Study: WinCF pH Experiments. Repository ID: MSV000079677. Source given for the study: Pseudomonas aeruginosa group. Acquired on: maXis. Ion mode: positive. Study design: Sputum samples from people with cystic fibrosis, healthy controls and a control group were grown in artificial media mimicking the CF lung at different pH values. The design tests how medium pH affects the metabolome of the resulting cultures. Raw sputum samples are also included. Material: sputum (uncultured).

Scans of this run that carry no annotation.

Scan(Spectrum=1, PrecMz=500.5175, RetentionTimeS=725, peakList=[
    (101.0586, 11),
    (140.1187, 11),
    (158.9647, 11),
    (170.1841, 11),
    (189.1577, 11),
    (198.2213, 10),
    (213.2165, 9),
    (226.2545, 12),
    (228.2583, 9),
    (245.2643, 9),
    (254.2818, 9),
    (269.2947, 13),
    (278.9869, 9),
    (283.0823, 10),
    (285.2953, 8),
    (301.1369, 10),
    (305.2176, 10),
    (311.1385, 11),
    (311.3391, 8),
    (353.3987, 8),
    (371.2564, 10),
    (408.4547, 11),
    (441.4826, 12),
    (497.5498, 41),
    (497.5651, 51),
    (498.5117, 17),
    (498.5585, 14),
    (500.5148, 100)
])

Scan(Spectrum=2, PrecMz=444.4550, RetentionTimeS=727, peakList=[
    (132.1027, 11),
    (142.1566, 19),
    (143.1038, 11),
    (147.0518, 11),
    (158.1488, 12),
    (172.0084, 10),
    (183.0270, 14),
    (198.2254, 8),
    (210.8749, 9),
    (223.1993, 9),
    (234.1520, 12),
    (242.2075, 9),
    (250.1415, 12),
    (254.2784, 8),
    (254.3022, 12),
    (256.1218, 9),
    (279.0998, 11),
    (303.0440, 8),
    (303.1963, 9),
    (321.1339, 12),
    (333.2976, 9),
    (335.2092, 9),
    (353.4025, 9),
    (356.2894, 10),
    (376.2522, 11),
    (396.1377, 9),
    (402.3176, 10),
    (444.4539, 100)
])

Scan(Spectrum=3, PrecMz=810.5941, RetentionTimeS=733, peakList=[
    (120.9638, 14),
    (184.0703, 91),
    (207.9971, 100),
    (226.0068, 13),
    (257.2715, 16),
    (271.1573, 13),
    (272.1566, 14),
    (299.3047, 12),
    (304.1906, 14),
    (305.0718, 14),
    (334.2673, 14),
    (337.2733, 13),
    (339.2878, 19),
    (339.3197, 12),
    (476.4168, 12),
    (494.5614, 21),
    (508.5613, 14),
    (510.5562, 12),
    (539.5900, 13),
    (588.6251, 13),
    (605.5482, 13),
    (742.5740, 13),
    (743.5872, 13),
    (749.5189, 20),
    (752.5136, 13),
    (763.5637, 13),
    (808.5844, 32),
    (810.5934, 21)
])

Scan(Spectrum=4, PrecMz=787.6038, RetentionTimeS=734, peakList=[
    (124.9986, 8),
    (146.9798, 9),
    (184.0721, 100),
    (184.1501, 6),
    (185.0724, 10),
    (250.1195, 4),
    (260.9897, 4),
    (264.2722, 5),
    (278.1907, 5),
    (279.1895, 8),
    (281.2959, 4),
    (295.1683, 5),
    (337.2869, 7),
    (340.2885, 6),
    (425.4632, 4),
    (480.5388, 6),
    (508.5459, 6),
    (510.5609, 12),
    (511.5731, 5),
    (522.5937, 6),
    (522.6052, 6),
    (523.6049, 4),
    (570.8500, 5),
    (605.5482, 4),
    (606.5485, 5),
    (784.5752, 5),
    (784.6874, 5),
    (787.6155, 7)
])

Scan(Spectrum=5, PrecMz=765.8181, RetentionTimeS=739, peakList=[
    (120.9872, 11),
    (146.9862, 14),
    (164.0079, 10),
    (184.0193, 14),
    (184.0738, 90),
    (185.0821, 11),
    (203.0613, 12),
    (213.1165, 11),
    (257.1139, 11),
    (259.1259, 11),
    (259.2841, 12),
    (313.3157, 10),
    (353.0763, 11),
    (390.3068, 10),
    (435.3178, 12),
    (480.5710, 11),
    (494.5706, 12),
    (495.5736, 18),
    (508.1980, 14),
    (508.5442, 100),
    (509.5479, 42),
    (522.5993, 20),
    (522.6750, 12),
    (552.5568, 12),
    (561.5269, 12),
    (707.4929, 18),
    (708.4965, 10),
    (721.5881, 11)
])

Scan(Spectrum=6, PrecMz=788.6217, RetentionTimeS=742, peakList=[
    (124.0872, 7),
    (136.9269, 6),
    (148.9832, 5),
    (184.0742, 100),
    (184.1160, 7),
    (185.0775, 24),
    (222.1339, 5),
    (243.2446, 5),
    (279.0996, 5),
    (279.1560, 5),
    (337.2723, 5),
    (339.2937, 5),
    (362.8102, 6),
    (443.6830, 6),
    (466.5037, 6),
    (481.5598, 6),
    (494.4034, 5),
    (494.5736, 5),
    (508.5498, 21),
    (509.5497, 7),
    (510.5623, 11),
    (520.5660, 5),
    (522.6042, 7),
    (605.5527, 13),
    (606.5568, 9),
    (785.6088, 5),
    (785.7792, 5),
    (786.6089, 11)
])

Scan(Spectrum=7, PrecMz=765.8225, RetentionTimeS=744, peakList=[
    (124.0894, 11),
    (173.1201, 12),
    (184.0743, 100),
    (185.0828, 11),
    (185.1219, 14),
    (203.1782, 11),
    (222.2318, 12),
    (233.1459, 13),
    (257.7369, 11),
    (260.1647, 13),
    (416.0330, 13),
    (467.5057, 11),
    (488.4635, 12),
    (494.5676, 41),
    (508.3569, 12),
    (508.5504, 65),
    (508.8635, 12),
    (509.5536, 73),
    (510.5614, 25),
    (524.6286, 13),
    (537.5768, 12),
    (643.5286, 12),
    (643.6429, 12),
    (707.5113, 23),
    (710.5272, 12),
    (723.4130, 12),
    (725.5317, 14),
    (726.5280, 13)
])

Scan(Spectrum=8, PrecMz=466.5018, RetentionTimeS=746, peakList=[
    (112.0813, 2),
    (117.0575, 2),
    (125.0988, 2),
    (135.0017, 1),
    (139.9602, 2),
    (152.1490, 2),
    (172.1405, 2),
    (214.2160, 3),
    (214.2545, 3),
    (228.2371, 6),
    (240.2603, 2),
    (240.3019, 2),
    (242.2520, 9),
    (242.2847, 3),
    (244.2281, 2),
    (254.2863, 3),
    (256.2625, 4),
    (270.2817, 2),
    (288.0060, 2),
    (310.3504, 1),
    (328.1533, 2),
    (334.3178, 2),
    (350.3075, 1),
    (438.2062, 2),
    (448.5023, 2),
    (450.5221, 1),
    (464.2005, 1),
    (466.5014, 100)
])

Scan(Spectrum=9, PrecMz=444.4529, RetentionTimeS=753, peakList=[
    (104.1063, 5),
    (105.0699, 7),
    (106.9465, 6),
    (109.0992, 5),
    (124.0900, 5),
    (129.0994, 7),
    (155.8198, 4),
    (158.9593, 6),
    (163.1518, 5),
    (175.0348, 6),
    (179.1161, 8),
    (182.0142, 7),
    (229.0332, 8),
    (230.2592, 6),
    (273.0420, 6),
    (303.2891, 4),
    (307.8200, 5),
    (318.2401, 3),
    (328.1816, 4),
    (329.2015, 5),
    (377.1772, 4),
    (387.2264, 6),
    (389.0592, 4),
    (437.3773, 6),
    (441.3772, 5),
    (442.2672, 5),
    (442.3926, 5),
    (444.4542, 100)
])

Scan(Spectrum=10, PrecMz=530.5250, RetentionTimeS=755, peakList=[
    (105.0700, 12),
    (165.1078, 15),
    (172.1021, 12),
    (179.1084, 14),
    (190.0170, 15),
    (191.1750, 14),
    (227.1992, 17),
    (227.2561, 14),
    (238.1993, 14),
    (255.2824, 15),
    (283.0653, 13),
    (283.3229, 13),
    (284.3244, 17),
    (295.1919, 13),
    (319.0603, 12),
    (333.3518, 18),
    (349.2293, 13),
    (355.2169, 12),
    (366.4308, 14),
    (441.3528, 13),
    (484.2667, 14),
    (485.3633, 13),
    (487.3424, 12),
    (509.5633, 12),
    (514.4127, 15),
    (528.5073, 18),
    (528.5452, 57),
    (530.5245, 100)
])

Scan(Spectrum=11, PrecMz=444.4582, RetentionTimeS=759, peakList=[
    (114.0913, 5),
    (124.0882, 6),
    (130.1600, 4),
    (135.0019, 7),
    (166.0968, 5),
    (176.0639, 7),
    (215.1296, 5),
    (231.1191, 4),
    (235.1619, 5),
    (239.0491, 6),
    (258.2760, 4),
    (273.1469, 7),
    (300.1573, 5),
    (311.1489, 5),
    (320.1543, 4),
    (331.2316, 4),
    (337.7097, 6),
    (377.3165, 5),
    (384.4623, 3),
    (389.3301, 4),
    (392.7853, 4),
    (397.3130, 3),
    (400.6681, 6),
    (402.2202, 4),
    (402.2772, 6),
    (442.3598, 4),
    (442.5396, 5),
    (444.4576, 100)
])

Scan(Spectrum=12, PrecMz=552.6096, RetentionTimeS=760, peakList=[
    (153.1530, 15),
    (221.1180, 12),
    (226.2546, 51),
    (228.2538, 12),
    (254.2841, 70),
    (266.2753, 18),
    (268.2973, 28),
    (270.2774, 14),
    (280.2953, 12),
    (282.3151, 100),
    (283.3190, 45),
    (285.2959, 12),
    (343.2292, 13),
    (352.3893, 16),
    (464.5236, 30),
    (465.5246, 18),
    (483.5413, 17),
    (492.5464, 27),
    (494.5623, 19),
    (506.5663, 19),
    (508.5605, 15),
    (509.5463, 12),
    (510.5588, 19),
    (510.6566, 13),
    (511.5576, 12),
    (521.5839, 21),
    (550.6022, 33),
    (550.6214, 71)
])

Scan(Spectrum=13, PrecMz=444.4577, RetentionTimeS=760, peakList=[
    (134.9980, 10),
    (136.1228, 9),
    (149.1380, 9),
    (158.0599, 7),
    (179.1790, 8),
    (216.1042, 6),
    (234.0806, 8),
    (263.2378, 6),
    (273.1300, 7),
    (278.1230, 4),
    (311.1274, 9),
    (319.2652, 6),
    (320.1431, 4),
    (344.7038, 6),
    (346.2482, 8),
    (355.2084, 8),
    (359.2170, 10),
    (361.7192, 4),
    (409.7505, 4),
    (422.8583, 10),
    (442.3633, 6),
    (444.4578, 100)
])

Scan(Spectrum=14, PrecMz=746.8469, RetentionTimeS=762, peakList=[
    (137.1542, 9),
    (142.1077, 7),
    (164.0073, 17),
    (184.0725, 100),
    (185.0780, 19),
    (209.1075, 7),
    (213.1075, 11),
    (309.3134, 8),
    (335.1528, 7),
    (339.2812, 11),
    (339.3179, 7),
    (340.2925, 9),
    (361.2715, 10),
    (379.2871, 7),
    (462.2904, 8),
    (483.5178, 8),
    (489.3618, 9),
    (494.5682, 19),
    (497.3753, 8),
    (522.6082, 8),
    (596.5786, 8),
    (605.5450, 18),
    (606.5572, 15),
    (707.5095, 7),
    (709.3680, 10),
    (709.4225, 9),
    (744.8438, 23),
    (746.8538, 37)
])

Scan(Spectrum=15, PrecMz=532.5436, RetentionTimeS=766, peakList=[
    (91.0527, 11),
    (105.0661, 13),
    (121.0973, 10),
    (133.0986, 10),
    (135.0074, 11),
    (135.0827, 13),
    (154.0932, 10),
    (158.9649, 10),
    (167.1141, 10),
    (174.0900, 14),
    (175.0959, 10),
    (180.0544, 10),
    (185.0470, 11),
    (207.2137, 11),
    (208.9801, 12),
    (233.1526, 11),
    (256.2593, 10),
    (270.3168, 12),
    (280.2636, 10),
    (284.2902, 19),
    (311.0099, 11),
    (324.3124, 10),
    (352.3648, 12),
    (449.8464, 14),
    (478.0500, 10),
    (529.5538, 15),
    (530.5523, 16),
    (532.5484, 100)
])

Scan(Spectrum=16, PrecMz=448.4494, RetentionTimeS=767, peakList=[
    (95.0871, 12),
    (135.0019, 8),
    (139.1020, 12),
    (158.9599, 9),
    (163.1093, 11),
    (168.0766, 12),
    (184.9848, 10),
    (191.0299, 11),
    (207.1280, 14),
    (239.0873, 11),
    (241.0276, 8),
    (252.2242, 7),
    (252.9635, 13),
    (283.0794, 8),
    (311.1572, 12),
    (332.3263, 8),
    (344.2555, 9),
    (361.2334, 10),
    (388.1124, 10),
    (391.2122, 12),
    (401.2874, 11),
    (405.2340, 9),
    (445.4684, 14),
    (446.1861, 9),
    (446.3667, 8),
    (446.4213, 11),
    (446.4759, 11),
    (448.4510, 100)
])

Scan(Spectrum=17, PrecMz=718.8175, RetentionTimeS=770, peakList=[
    (52.9997, 10),
    (89.0685, 10),
    (157.1012, 10),
    (169.9841, 9),
    (184.0723, 61),
    (185.0753, 25),
    (216.9107, 9),
    (287.3065, 13),
    (293.3111, 12),
    (305.2430, 9),
    (326.1701, 12),
    (339.2989, 13),
    (340.2919, 10),
    (341.1945, 9),
    (378.2883, 9),
    (391.2839, 12),
    (397.2516, 11),
    (451.3074, 11),
    (494.5629, 29),
    (495.5670, 20),
    (495.6558, 11),
    (509.5863, 9),
    (551.6673, 12),
    (640.4548, 12),
    (643.0330, 10),
    (715.7504, 10),
    (716.7736, 10),
    (718.8123, 100)
])

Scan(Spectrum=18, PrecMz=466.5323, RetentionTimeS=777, peakList=[
    (121.1017, 11),
    (124.0860, 8),
    (142.1521, 9),
    (148.9866, 10),
    (156.1356, 8),
    (163.1092, 8),
    (169.9837, 11),
    (181.1363, 8),
    (198.2229, 11),
    (216.2315, 9),
    (228.2616, 11),
    (240.2320, 8),
    (240.2689, 18),
    (242.2526, 8),
    (244.2639, 8),
    (244.3036, 9),
    (247.0985, 8),
    (254.2806, 15),
    (268.3051, 9),
    (278.0186, 9),
    (293.2014, 8),
    (298.1060, 9),
    (313.3138, 9),
    (326.9740, 9),
    (343.9530, 11),
    (451.5006, 9),
    (463.1221, 8),
    (466.5330, 100)
])

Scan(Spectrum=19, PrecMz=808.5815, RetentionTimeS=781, peakList=[
    (130.9493, 13),
    (146.9779, 33),
    (164.0115, 23),
    (166.1005, 16),
    (184.0718, 93),
    (189.9788, 13),
    (207.9943, 100),
    (213.2427, 14),
    (216.9246, 16),
    (337.2695, 18),
    (363.2873, 15),
    (389.3739, 14),
    (467.2632, 15),
    (494.5641, 19),
    (495.5780, 16),
    (523.5943, 14),
    (525.5793, 19),
    (536.5749, 19),
    (605.5323, 19),
    (625.5159, 28),
    (627.5343, 23),
    (682.9744, 13),
    (749.5016, 48),
    (750.5060, 16),
    (751.5253, 18),
    (751.5930, 14),
    (806.5529, 15),
    (808.5897, 36)
])

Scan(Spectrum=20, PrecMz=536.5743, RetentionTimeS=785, peakList=[
    (97.0744, 4),
    (124.0859, 4),
    (128.1463, 4),
    (163.1016, 4),
    (177.1033, 5),
    (206.8902, 4),
    (242.2759, 4),
    (245.1307, 3),
    (254.2830, 10),
    (256.2620, 9),
    (268.2620, 4),
    (268.3051, 4),
    (270.3153, 7),
    (282.3125, 12),
    (283.3142, 8),
    (284.2942, 13),
    (286.3063, 4),
    (287.3227, 5),
    (322.2145, 5),
    (335.1295, 4),
    (355.1351, 4),
    (418.2616, 4),
    (480.5784, 4),
    (492.2793, 4),
    (492.5552, 4),
    (533.5298, 5),
    (534.5508, 9),
    (536.5739, 100)
])

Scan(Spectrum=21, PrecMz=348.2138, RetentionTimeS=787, peakList=[
    (67.8881, 6),
    (107.0662, 6),
    (109.9775, 6),
    (111.0662, 7),
    (124.1148, 6),
    (138.0910, 6),
    (148.0864, 58),
    (149.0894, 8),
    (155.1610, 7),
    (156.0586, 5),
    (162.9925, 8),
    (166.0964, 11),
    (171.1156, 5),
    (180.8501, 5),
    (189.1225, 7),
    (190.1039, 8),
    (205.8371, 5),
    (206.1414, 8),
    (207.1565, 6),
    (223.1164, 7),
    (230.1386, 100),
    (231.1380, 19),
    (232.1445, 7),
    (232.7582, 6),
    (244.0831, 5),
    (248.1449, 6),
    (290.1664, 7),
    (330.1917, 5)
])

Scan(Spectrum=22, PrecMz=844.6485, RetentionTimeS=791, peakList=[
    (48.9613, 3),
    (97.0566, 2),
    (124.9968, 2),
    (140.0669, 3),
    (146.9805, 5),
    (162.9516, 3),
    (183.9977, 3),
    (184.0726, 100),
    (185.0770, 7),
    (186.0783, 2),
    (190.1925, 2),
    (228.0210, 2),
    (488.8664, 3),
    (627.5244, 2),
    (659.5989, 3),
    (661.6018, 5),
    (756.1169, 3),
    (760.5781, 3),
    (773.5374, 3),
    (782.5623, 3),
    (783.5463, 4),
    (785.5807, 3),
    (786.6022, 16),
    (787.6002, 11),
    (788.6061, 13),
    (789.6223, 4),
    (824.6932, 2),
    (842.6860, 2)
])

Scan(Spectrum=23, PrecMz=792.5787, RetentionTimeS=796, peakList=[
    (164.0118, 3),
    (184.0732, 100),
    (185.0756, 13),
    (186.0785, 2),
    (265.2465, 3),
    (267.2670, 2),
    (339.2856, 3),
    (341.2997, 2),
    (352.2860, 4),
    (605.5488, 27),
    (606.5538, 24),
    (607.5584, 7),
    (789.6202, 3)
])

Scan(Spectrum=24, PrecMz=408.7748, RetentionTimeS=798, peakList=[
    (124.1194, 11),
    (150.0685, 12),
    (181.0215, 13),
    (184.0726, 44),
    (196.9268, 10),
    (214.9218, 19),
    (250.9386, 14),
    (251.0012, 11),
    (253.3149, 12),
    (258.0431, 11),
    (264.2668, 20),
    (295.1938, 19),
    (296.1901, 11),
    (297.2011, 14),
    (310.8316, 10),
    (313.2074, 64),
    (314.2052, 28),
    (319.1984, 14),
    (321.3593, 12),
    (326.0586, 10),
    (331.2163, 100),
    (332.2155, 18),
    (339.2183, 29),
    (343.2093, 11),
    (349.2295, 19),
    (355.1979, 14),
    (357.2303, 16),
    (363.2370, 13)
])

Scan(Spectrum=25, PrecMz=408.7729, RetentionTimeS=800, peakList=[
    (76.0512, 15),
    (95.0890, 14),
    (166.0622, 17),
    (176.9396, 14),
    (184.0717, 82),
    (205.0049, 13),
    (240.1011, 14),
    (250.9481, 14),
    (264.2647, 40),
    (270.0981, 14),
    (292.8474, 16),
    (295.1970, 17),
    (313.2052, 42),
    (331.2122, 100),
    (332.2118, 21),
    (336.2187, 14),
    (337.2018, 23),
    (339.2105, 30),
    (340.2249, 16),
    (341.2400, 23),
    (349.2210, 16),
    (355.1914, 32),
    (356.1980, 23),
    (357.2302, 21),
    (363.8523, 15),
    (366.8691, 16),
    (380.2654, 16),
    (388.8331, 15)
])

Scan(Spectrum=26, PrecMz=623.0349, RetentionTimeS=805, peakList=[
    (104.1048, 24),
    (111.0621, 32),
    (122.9837, 23),
    (166.9781, 30),
    (201.0767, 23),
    (230.1306, 24),
    (276.9759, 24),
    (342.9293, 30),
    (345.4296, 27),
    (353.9517, 27),
    (368.1996, 26),
    (412.8324, 23),
    (416.0130, 23),
    (441.1205, 23),
    (449.1389, 23),
    (453.3488, 23),
    (476.8822, 27),
    (477.9789, 44),
    (498.1765, 25),
    (504.9922, 25),
    (509.3703, 23),
    (516.2484, 27),
    (540.0068, 31),
    (541.0222, 30),
    (543.8138, 33),
    (563.6788, 24),
    (611.2064, 42),
    (623.0294, 100)
])

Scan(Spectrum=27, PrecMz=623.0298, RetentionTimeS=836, peakList=[
    (112.9892, 18),
    (232.9251, 13),
    (282.8353, 13),
    (286.0570, 19),
    (289.9498, 18),
    (302.9442, 15),
    (309.9487, 18),
    (376.8429, 16),
    (378.0362, 17),
    (413.9829, 13),
    (415.9600, 12),
    (416.9619, 17),
    (455.9938, 14),
    (458.8203, 13),
    (462.4210, 15),
    (477.9819, 49),
    (494.9380, 13),
    (520.2572, 17),
    (539.9988, 34),
    (540.9987, 15),
    (541.1096, 14),
    (545.7759, 21),
    (558.0361, 19),
    (559.8150, 14),
    (573.9467, 14),
    (610.4247, 13),
    (621.4306, 16),
    (623.0326, 100)
])
